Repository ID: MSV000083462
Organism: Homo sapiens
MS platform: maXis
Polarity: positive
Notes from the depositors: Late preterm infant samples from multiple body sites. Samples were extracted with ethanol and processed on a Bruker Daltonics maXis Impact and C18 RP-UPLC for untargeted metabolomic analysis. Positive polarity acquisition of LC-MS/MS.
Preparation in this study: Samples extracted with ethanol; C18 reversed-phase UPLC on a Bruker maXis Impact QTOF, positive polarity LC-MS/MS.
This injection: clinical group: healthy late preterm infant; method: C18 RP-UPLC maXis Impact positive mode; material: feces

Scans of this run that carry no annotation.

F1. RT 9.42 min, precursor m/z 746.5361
Peak m/z	norm. int.
99.0812	23
115.0759	38
117.0916	100
157.1051	36
157.1232	31
175.1347	75
186.1256	35
233.1769	49
313.2012	27
331.2108	31
389.2540	68
390.2591	18
447.2957	74
448.2985	19
505.3372	72
563.3816	54
564.3835	17
621.4229	56
622.4293	17
679.4654	49
680.4687	20
737.5105	33

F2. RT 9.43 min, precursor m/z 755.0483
Peak m/z	norm. int.
99.0808	21
115.0752	25
117.0920	100
157.1040	51
157.1249	25
175.1344	82
186.1255	63
215.1462	33
233.1772	52
313.2014	31
331.2122	35
389.2538	85
447.2965	98
505.3397	88
506.3409	24
563.3777	82
564.3847	26
621.4235	64
622.4224	24
679.4644	49
737.5077	48
753.4951	28

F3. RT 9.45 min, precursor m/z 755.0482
Peak m/z	norm. int.
99.0806	31
115.0762	47
117.0909	91
157.1055	64
157.1210	45
175.1336	92
186.1251	64
215.1466	30
233.1760	40
313.1998	28
331.2122	37
389.2523	89
447.2944	95
448.2975	25
505.3384	100
506.3420	31
563.3799	83
564.3850	29
621.4224	77
679.4645	53
737.5126	51
753.4998	27

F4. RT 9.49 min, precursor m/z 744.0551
Peak m/z	norm. int.
99.0803	19
115.0762	78
117.0918	61
157.1038	15
157.1232	20
175.1345	45
185.1180	14
186.1250	15
233.1754	28
313.1996	21
331.2101	25
387.2398	25
389.2535	45
445.2829	21
447.2975	48
503.3208	19
505.3378	39
563.3778	32
621.4245	31
679.4668	31
737.5068	22
742.5012	100

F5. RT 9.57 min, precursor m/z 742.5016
Peak m/z	norm. int.
81.0323	1
87.0446	6
115.0765	3
117.0913	2
175.1318	2
233.1759	2
341.1918	2
359.2068	2
389.2592	3
417.2498	4
447.2913	4
475.2931	2
563.3862	2
621.4254	2
679.4685	2
719.5000	2
720.0011	2
737.5019	3
739.5103	2
739.5710	4
740.4901	1
742.5020	100

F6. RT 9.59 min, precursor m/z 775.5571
Peak m/z	norm. int.
99.0825	29
108.0859	17
115.0762	29
117.0918	100
157.1055	27
157.1230	29
175.1336	80
186.1237	22
233.1772	38
291.2190	18
313.1992	18
331.2114	22
371.2423	18
389.2536	70
447.2958	85
505.3372	53
506.3414	18
563.3831	53
621.4219	51
679.4629	47
680.4692	17
737.5091	29

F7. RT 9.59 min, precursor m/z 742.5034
Peak m/z	norm. int.
81.0329	2
87.0455	3
115.0753	3
117.0916	3
200.1215	3
248.2395	2
260.2383	17
261.2422	4
262.2484	2
389.2601	2
417.2501	3
447.3008	2
542.5004	2
560.5098	2
621.4183	3
719.4930	3
719.9977	2
722.5663	2
737.5131	3
739.5822	3
740.5793	3
742.5016	100

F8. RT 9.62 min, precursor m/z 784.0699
Peak m/z	norm. int.
99.0812	22
115.0755	34
117.0919	80
157.1041	48
157.1217	38
175.1334	76
186.1250	56
233.1759	45
313.1995	27
331.2140	30
389.2527	65
447.2943	100
505.3380	86
506.3412	22
563.3804	84
564.3837	24
621.4229	67
622.4298	22
679.4643	56
680.4724	26
737.5083	36
738.5156	25

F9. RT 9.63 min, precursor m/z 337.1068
Peak m/z	norm. int.
335.1875	6
337.1078	100

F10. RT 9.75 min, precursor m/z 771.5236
Peak m/z	norm. int.
87.0446	6
99.0809	2
115.0747	4
117.0903	3
157.1235	3
175.1335	3
200.1230	4
203.1298	3
233.1772	3
313.2019	2
389.2513	2
417.2404	3
445.2824	2
447.2963	3
475.2910	3
505.3403	3
563.3776	3
621.4198	2
679.4685	3
737.5013	3
749.0151	2
771.5222	100

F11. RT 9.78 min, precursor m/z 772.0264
Peak m/z	norm. int.
87.0445	4
99.0808	4
117.0912	3
200.1251	3
203.1316	2
365.1409	2
371.2329	3
411.3622	3
447.2931	5
475.2929	2
533.3339	3
563.3831	3
621.4228	4
679.4592	3
707.4528	2
737.5138	5
748.5264	3
768.5033	2
769.5012	2
769.5507	4
770.5181	13
772.0253	100

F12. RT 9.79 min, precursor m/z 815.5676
Peak m/z	norm. int.
99.0805	2
115.0760	2
117.0912	4
157.1051	2
157.1224	2
175.1334	3
186.1254	3
233.1758	2
244.1679	1
313.2002	1
331.2111	1
389.2538	5
447.2936	6
505.3370	4
563.3818	5
621.4231	4
679.4669	4
680.4664	2
737.5081	3
738.5078	1
795.5526	2
815.5685	100

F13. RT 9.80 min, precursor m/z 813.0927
Peak m/z	norm. int.
99.0807	22
108.0863	24
115.0750	36
117.0917	100
157.1043	38
157.1231	56
175.1338	82
186.1255	52
233.1772	58
291.2168	23
331.2130	25
389.2534	70
447.2991	91
505.3379	85
506.3425	25
563.3803	92
621.4180	70
622.4241	26
679.4623	79
680.4659	22
737.5073	41
795.5518	37

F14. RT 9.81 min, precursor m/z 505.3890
Peak m/z	norm. int.
324.3286	5
503.3586	5
505.3884	100

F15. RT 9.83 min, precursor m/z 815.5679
Peak m/z	norm. int.
115.0759	1
117.0912	4
157.1046	2
157.1224	2
175.1341	4
186.1257	4
233.1770	2
313.2003	2
331.2137	2
389.2535	4
447.2967	5
448.2984	2
505.3373	5
563.3778	4
564.3823	1
621.4220	5
679.4630	4
680.4696	2
737.5038	3
738.5110	2
795.5499	3
815.5686	100

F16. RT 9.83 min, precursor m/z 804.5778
Peak m/z	norm. int.
99.0812	38
115.0761	51
117.0916	100
157.1049	38
157.1227	47
175.1339	83
186.1249	38
233.1768	47
313.1995	21
331.2096	29
387.2360	24
389.2518	70
445.2796	20
447.2936	76
448.2991	26
505.3370	67
563.3808	58
564.3840	20
621.4226	58
679.4662	43
737.5102	32
795.5497	25

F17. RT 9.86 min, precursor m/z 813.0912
Peak m/z	norm. int.
99.0803	32
115.0751	33
117.0911	100
157.1047	43
157.1213	43
175.1334	60
186.1245	54
233.1745	47
313.1984	24
331.2123	32
389.2532	64
447.2922	78
505.3372	69
563.3806	74
564.3858	28
621.4222	67
622.4247	27
679.4673	78
680.4707	23
737.5041	48
738.5073	23
795.5493	50

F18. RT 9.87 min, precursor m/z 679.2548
Peak m/z	norm. int.
337.1062	55
338.1089	11
365.1378	100
366.1416	23
367.1432	5

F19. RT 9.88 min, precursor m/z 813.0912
Peak m/z	norm. int.
87.0451	22
115.0757	32
117.0915	66
157.1048	40
157.1225	42
175.1333	72
186.1243	42
215.1475	22
233.1772	37
389.2528	64
447.2945	100
448.2948	21
505.3375	98
506.3382	26
563.3792	61
564.3815	20
621.4216	73
622.4247	22
679.4660	65
680.4678	28
737.5064	51
795.5522	34

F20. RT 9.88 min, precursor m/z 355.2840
Peak m/z	norm. int.
115.9667	4
353.3744	4
355.2843	100

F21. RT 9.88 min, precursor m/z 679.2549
Peak m/z	norm. int.
337.1077	45
338.1114	9
365.1380	100
366.1408	19
367.1438	4

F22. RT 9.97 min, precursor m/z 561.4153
Peak m/z	norm. int.
260.2389	1
261.1495	1
262.2535	1
275.1261	4
280.2710	1
282.2797	1
299.3134	1
389.2605	1
496.3308	1
558.4286	1
559.3341	1
559.3987	6
561.4161	100

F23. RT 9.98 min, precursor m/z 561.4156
Peak m/z	norm. int.
97.1003	1
249.1103	1
275.1265	4
282.2829	1
310.3118	1
337.1088	2
389.2527	1
447.3010	2
496.3294	1
558.4249	1
559.3549	1
559.4008	4
561.4155	100

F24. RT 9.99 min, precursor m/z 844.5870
Peak m/z	norm. int.
115.0759	3
117.0911	5
157.1044	4
157.1232	4
175.1349	4
186.1264	6
215.1466	2
233.1752	2
331.2134	2
371.2417	2
389.2553	5
447.2950	6
505.3373	6
506.3459	2
563.3771	4
621.4214	6
622.4241	3
679.4609	5
680.4682	3
737.5049	3
795.5557	3
844.5876	100

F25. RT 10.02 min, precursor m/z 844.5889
Peak m/z	norm. int.
99.0812	2
117.0917	5
157.1047	4
157.1227	2
175.1327	4
186.1264	4
215.1469	2
233.1747	3
331.2108	2
389.2538	4
447.2966	5
505.3370	6
506.3426	2
563.3807	6
564.3841	2
621.4198	4
679.4642	6
680.4688	2
737.5055	4
738.5143	2
795.5474	4
844.5907	100

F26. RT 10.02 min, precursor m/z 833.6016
Peak m/z	norm. int.
99.0810	24
115.0763	63
117.0913	100
157.1066	39
157.1231	48
175.1331	83
186.1236	38
233.1757	45
313.1999	24
331.2098	34
389.2524	70
447.2951	82
505.3385	92
563.3782	54
619.4059	22
621.4224	76
622.4237	22
679.4634	55
737.5076	49
738.5112	29
795.5498	34
830.0640	25

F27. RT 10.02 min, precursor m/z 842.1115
Peak m/z	norm. int.
99.0811	29
115.0745	27
117.0911	100
157.1069	40
157.1214	44
175.1339	98
186.1255	62
215.1497	33
233.1757	63
244.1679	26
291.2180	28
331.2086	34
389.2524	85
447.2931	91
505.3361	94
563.3790	65
621.4214	89
622.4274	28
679.4640	87
680.4744	32
737.5047	56
795.5520	49

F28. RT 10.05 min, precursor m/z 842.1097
Peak m/z	norm. int.
99.0800	26
115.0757	33
117.0911	100
157.1053	37
157.1207	32
175.1326	73
186.1248	53
215.1465	29
233.1752	46
244.1686	37
331.2110	25
389.2509	58
447.2971	68
505.3364	84
506.3354	26
563.3767	72
621.4210	59
622.4240	29
679.4661	88
737.5101	52
738.5116	28
795.5512	49

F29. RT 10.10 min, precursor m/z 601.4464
Peak m/z	norm. int.
317.1734	100
318.1784	18
601.4464	30

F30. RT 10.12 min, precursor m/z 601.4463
Peak m/z	norm. int.
317.1731	100
318.1775	22
411.3642	100
412.3677	26
413.3714	6
601.4478	27

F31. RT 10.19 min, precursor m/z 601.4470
Peak m/z	norm. int.
315.1591	6
317.1738	100
318.1771	20
411.3640	37
412.3675	14
599.4285	6
601.4460	42

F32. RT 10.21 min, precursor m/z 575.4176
Peak m/z	norm. int.
79.0663	6
81.0303	5
87.0451	11
99.0805	6
108.0864	17
115.0760	6
117.0932	10
137.1074	8
157.1246	10
166.1289	5
175.1324	11
261.1474	6
337.1043	6
365.1373	5
389.2570	7
447.2944	11
503.3194	7
505.3385	7
563.3800	6
573.1841	7
573.4152	11
575.4210	100

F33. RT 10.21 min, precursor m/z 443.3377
Peak m/z	norm. int.
131.0840	3
135.1196	3
139.0773	5
179.0699	7
259.0357	3
315.0984	6
333.1107	3
389.1748	13
390.1752	2
441.3188	5
443.3351	100

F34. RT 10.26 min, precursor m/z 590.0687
Peak m/z	norm. int.
117.0905	4
174.0732	10
175.0702	4
203.0934	7
204.0923	5
232.1146	9
233.1124	4
247.0503	5
249.0617	6
261.1389	4
305.0906	3
305.1729	15
333.2050	9
347.1407	5
389.2530	7
423.1909	4
438.2863	3
447.2935	7
505.3361	5
563.3817	6
588.3942	4
590.0682	100

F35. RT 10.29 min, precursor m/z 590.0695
Peak m/z	norm. int.
117.0922	3
155.0795	4
174.0709	10
175.1367	3
203.0955	5
204.0911	5
209.0327	3
232.1144	5
233.1133	5
247.0488	4
249.0643	6
305.1753	12
333.2054	4
365.1507	4
380.2477	4
423.1902	4
447.2914	6
505.3387	5
539.2715	3
563.3801	4
587.4328	3
590.0695	100

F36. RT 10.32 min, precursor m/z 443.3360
Peak m/z	norm. int.
139.0765	2
179.0684	7
259.0349	3
315.0977	7
333.1061	5
371.1613	2
389.1697	8
441.3223	5
443.3366	100

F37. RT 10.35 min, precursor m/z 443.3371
Peak m/z	norm. int.
179.0710	5
259.0378	5
315.0984	6
343.1675	3
389.1684	6
390.1673	2
443.3358	100

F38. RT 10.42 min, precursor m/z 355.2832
Peak m/z	norm. int.
105.0330	10
149.0555	5
355.2842	100

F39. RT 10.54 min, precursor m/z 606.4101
Peak m/z	norm. int.
117.0928	47
155.0802	67
174.0733	91
175.0718	61
175.1345	48
203.0955	100
204.0930	27
232.1145	61
249.0617	36
261.1352	41
262.1367	29
290.1575	27
319.1899	55
331.2184	34
389.2543	33
409.2760	29
438.2935	41
447.2930	33
505.3377	56
539.2694	49
563.3876	49
603.4637	66

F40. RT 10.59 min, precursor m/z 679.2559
Peak m/z	norm. int.
337.1064	45
338.1075	7
365.1362	100
366.1418	23

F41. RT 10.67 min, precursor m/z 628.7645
Peak m/z	norm. int.
99.0809	5
117.0916	8
155.0786	5
174.0738	8
175.0690	4
203.0946	6
232.1148	6
247.0470	5
307.1058	4
317.1736	28
318.1780	5
380.2466	6
389.2538	7
409.2665	5
438.2878	4
447.2926	8
467.3087	4
505.3372	8
563.3771	9
621.4219	7
625.5044	5
628.7632	100

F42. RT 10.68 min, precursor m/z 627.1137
Peak m/z	norm. int.
117.0908	10
155.0795	13
174.0726	26
175.1341	12
203.0930	17
232.1157	12
233.1135	9
249.0624	10
317.1725	48
380.2482	10
389.2518	16
409.2692	11
447.2923	22
467.3102	16
496.3332	10
505.3363	22
506.3333	10
563.3766	16
621.4204	17
624.0364	100
625.0406	11
625.5047	20

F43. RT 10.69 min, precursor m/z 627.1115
Peak m/z	norm. int.
117.0919	21
174.0731	19
203.0921	14
204.0911	13
232.1137	18
233.1106	11
261.1373	22
317.1721	46
389.2532	18
409.2679	13
438.2913	16
447.2970	31
467.3101	15
496.3303	15
496.8364	12
505.3375	22
542.0089	12
563.3786	19
621.4203	17
624.0352	100
625.0384	13
625.5040	20

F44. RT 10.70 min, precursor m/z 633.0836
Peak m/z	norm. int.
155.0796	24
174.0732	43
203.0937	43
209.0314	27
232.1131	31
233.1112	22
247.0504	23
249.0649	43
251.0625	19
307.1075	33
317.1734	52
365.1485	32
423.1895	28
481.2339	27
505.3362	22
539.2738	26
563.3749	33
597.3145	22
621.4284	32
629.4333	95
629.7677	100
630.1012	47

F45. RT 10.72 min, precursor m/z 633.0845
Peak m/z	norm. int.
99.0797	13
155.0782	14
174.0735	49
203.0935	35
209.0321	17
232.1148	35
247.0472	21
249.0615	32
261.1375	16
307.1053	33
317.1717	20
365.1438	18
367.1417	17
389.2526	14
423.1892	14
481.2312	28
505.3368	17
563.3779	24
621.4215	30
629.4327	71
629.7679	100
630.1018	42

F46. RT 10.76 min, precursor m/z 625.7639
Peak m/z	norm. int.
447.2934	4
477.9897	6
540.0080	13
541.0105	7
558.0168	5
622.0310	77
623.0342	100
624.0348	17

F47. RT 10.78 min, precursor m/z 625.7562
Peak m/z	norm. int.
475.9926	4
477.9902	7
540.0059	13
541.0099	8
558.0173	5
622.0308	83
623.0345	100
624.0367	19

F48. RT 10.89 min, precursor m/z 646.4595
Peak m/z	norm. int.
115.0767	31
117.0916	68
174.0723	50
175.1333	42
186.1266	37
203.0926	32
232.1163	28
261.1372	33
337.1054	70
371.2410	32
380.2442	33
389.2517	92
409.2696	36
438.2893	66
447.2941	100
467.3095	41
496.3316	42
496.8360	29
505.3338	81
525.3500	33
563.3798	73
621.4177	70

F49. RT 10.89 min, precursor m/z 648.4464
Peak m/z	norm. int.
99.0811	4
117.0917	9
174.0745	4
186.1241	4
203.0931	5
233.1747	4
249.0649	5
313.2018	4
331.2116	5
337.1069	19
380.2479	5
389.2515	10
409.2663	6
438.2919	6
447.2969	9
467.3123	4
496.3327	5
496.8352	5
505.3336	9
563.3748	8
621.4210	9
648.4441	100

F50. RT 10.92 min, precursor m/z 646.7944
Peak m/z	norm. int.
117.0917	58
157.1214	34
175.1340	39
186.1257	39
203.0917	35
233.1760	44
331.2106	40
337.1052	100
380.2483	53
389.2523	77
409.2686	73
438.2877	80
438.7972	33
447.2931	81
467.3119	36
467.8134	55
496.3348	45
503.3190	32
505.3363	84
525.3535	33
563.3805	79
621.4211	91

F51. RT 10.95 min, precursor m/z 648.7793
Peak m/z	norm. int.
117.0905	7
174.0725	5
203.0926	5
249.0596	6
261.1347	5
337.1066	19
351.2280	5
371.2405	6
380.2471	6
389.2543	14
409.2676	8
438.2902	11
438.7901	7
447.2953	15
448.2983	5
467.3130	9
496.3314	8
505.3379	11
563.3819	12
621.4235	14
622.4246	5
648.7800	100

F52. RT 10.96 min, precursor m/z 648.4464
Peak m/z	norm. int.
117.0918	7
174.0724	5
175.1334	4
203.0948	4
249.0630	4
313.2007	3
337.1047	9
380.2469	5
389.2527	8
409.2694	5
438.2886	7
447.2929	10
467.3119	7
467.8127	3
496.3347	5
505.3374	9
525.3542	3
525.8565	3
563.3795	7
621.4188	8
622.4241	3
648.4461	100

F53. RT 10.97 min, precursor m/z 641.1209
Peak m/z	norm. int.
115.0764	32
117.0913	64
175.1342	57
313.1996	34
331.2101	43
351.2260	26
371.2428	31
380.2483	65
389.2543	61
409.2686	53
438.2909	62
438.7912	43
447.2949	100
467.3136	57
467.8180	26
496.3318	44
496.8381	26
505.3360	65
525.3521	38
554.3738	28
563.3770	61
621.4185	53

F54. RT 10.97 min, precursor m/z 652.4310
Peak m/z	norm. int.
155.0784	16
174.0720	33
175.0720	22
203.0947	20
209.0319	19
232.1157	15
247.0497	24
249.0632	32
305.0889	17
307.1066	26
337.1039	100
338.1098	21
365.1468	29
423.1929	23
505.3365	24
539.2743	16
563.3806	35
621.4180	28
648.4424	18
648.7787	82
649.1174	93
649.4497	63

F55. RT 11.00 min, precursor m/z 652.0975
Peak m/z	norm. int.
155.0792	19
174.0724	29
175.0728	20
203.0928	21
232.1148	29
233.1116	16
247.0478	17
249.0639	30
261.1354	20
307.1065	19
337.1065	100
338.1116	14
365.1434	18
505.3350	26
539.2789	14
563.3760	19
597.3182	20
621.4218	19
648.4459	68
648.7786	88
649.1158	38
649.4512	20

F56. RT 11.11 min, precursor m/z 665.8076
Peak m/z	norm. int.
115.0755	44
117.0914	60
174.0740	36
175.1329	47
203.0940	39
233.1734	46
351.2259	37
371.2447	36
380.2460	56
389.2510	44
409.2651	74
438.2880	100
447.2987	72
467.3066	68
505.3323	74
525.3566	36
561.3676	35
563.3818	99
564.3839	33
619.4002	34
621.4214	76
663.4711	54

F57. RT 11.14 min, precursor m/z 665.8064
Peak m/z	norm. int.
115.0765	33
117.0917	91
155.0794	32
175.1330	44
186.1270	31
351.2254	38
371.2422	35
389.2513	86
409.2680	60
438.2870	70
438.7924	31
447.2953	100
466.3035	35
467.3107	52
496.3275	42
503.3165	36
505.3338	82
525.3453	42
525.8618	32
563.3756	56
621.4226	97
663.4622	37

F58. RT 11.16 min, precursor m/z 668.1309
Peak m/z	norm. int.
117.0905	6
155.0780	6
203.0907	6
249.0628	7
313.2007	8
351.2275	7
371.2446	7
380.2453	12
380.7476	7
389.2515	11
409.2674	13
438.2888	18
447.2952	16
467.3147	13
467.8142	8
496.3326	10
496.8339	6
505.3331	17
525.3544	8
563.3787	14
621.4193	15
668.1283	100

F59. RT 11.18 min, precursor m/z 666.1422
Peak m/z	norm. int.
115.0748	36
117.0911	82
175.1338	54
186.1234	31
233.1760	35
313.2013	32
331.2109	27
380.2474	60
380.7508	28
389.2512	79
409.2686	59
438.2881	67
447.2943	100
448.2966	34
467.3102	65
467.8148	44
496.3351	38
505.3386	76
525.3491	42
563.3802	70
621.4143	62
622.4283	33

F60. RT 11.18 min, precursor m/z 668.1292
Peak m/z	norm. int.
117.0912	11
157.1045	5
174.0724	6
232.1142	6
313.2032	6
351.2291	5
371.2413	5
380.2478	8
380.7475	5
389.2528	13
409.2691	11
438.2890	13
438.7922	9
447.2954	17
467.3122	13
467.8145	5
496.3313	8
505.3376	12
525.3535	7
563.3781	12
621.4222	16
668.1277	100

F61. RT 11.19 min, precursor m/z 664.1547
Peak m/z	norm. int.
117.0908	58
157.1040	38
157.1229	41
175.1330	56
186.1272	33
351.2270	37
371.2422	36
380.2441	59
389.2519	96
409.2700	78
409.7735	37
438.2881	75
438.7891	35
447.2931	100
467.3120	67
496.3329	50
496.8347	38
505.3352	86
525.3532	34
554.8777	32
563.3778	75
621.4180	88

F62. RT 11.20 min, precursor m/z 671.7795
Peak m/z	norm. int.
99.0816	7
155.0809	9
174.0730	13
203.0944	15
209.0330	10
232.1157	13
249.0624	11
261.1363	10
307.1029	14
365.1480	13
423.1890	10
447.2949	10
505.3342	9
539.2758	7
563.3735	8
621.4206	14
655.3493	8
667.7951	12
668.1270	100
668.4625	89
668.7998	41
669.1258	13

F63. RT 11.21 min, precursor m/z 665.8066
Peak m/z	norm. int.
117.0906	57
175.1328	63
186.1254	44
331.2090	36
371.2413	39
380.2466	44
380.7505	26
389.2523	78
409.2715	58
409.7696	28
438.2911	77
438.7921	46
447.2940	100
467.3105	70
467.8120	26
496.3297	62
505.3343	74
525.3511	26
563.3787	92
564.3797	30
621.4216	81
622.4283	27
